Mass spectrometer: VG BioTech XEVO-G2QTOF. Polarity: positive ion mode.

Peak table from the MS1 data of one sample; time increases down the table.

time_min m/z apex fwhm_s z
11.22 362.249 5.5e2 1 -
11.23 624.258 8.0e2 2 -
11.23 616.408 7.9e2 1 -
11.23 657.256 7.3e2 2 -
11.23 1185.541 1.2e3 1 1
11.23 381.239 9.0e2 1 -
11.23 695.222 5.4e2 1 -
11.23 662.411 5.7e2 1 -
11.23 601.409 5.2e2 2 -
11.23 626.269 4.7e2 2 -
11.23 1186.528 5.0e2 1 -
11.24 633.237 9.9e2 1 -
11.24 1185.574 5.5e2 1 -
11.24 657.266 5.4e2 1 -
11.24 609.255 4.3e2 1 -
11.24 869.562 4.2e2 1 -
11.24 401.191 5.9e2 1 -
11.24 638.276 5.1e2 0 -
11.24 615.409 8.9e2 1 -
11.24 802.444 4.7e2 1 -
11.24 669.184 4.7e2 1 1
11.24 641.256 4.4e2 1 -
11.25 381.249 6.1e2 1 -
11.25 407.311 5.7e2 1 -
11.25 1090.636 5.2e2 2 1
11.25 591.255 5.2e2 1 -
11.25 459.311 5.1e2 3 -
11.26 146.981 6.4e2 2 -
11.26 656.396 4.7e2 2 -
11.26 547.361 4.7e2 2 -
11.26 681.411 6.4e2 1 1
11.26 632.238 6.2e2 1 -
11.26 663.397 3.8e2 1 -
11.26 781.524 5.3e2 1 -
11.26 825.542 5.7e2 1 1
11.26 503.334 4.4e2 2 -
11.27 655.395 1.0e3 2 -
11.27 655.403 8.2e2 1 -
11.27 615.397 5.5e2 1 -
11.27 801.473 4.0e2 1 1
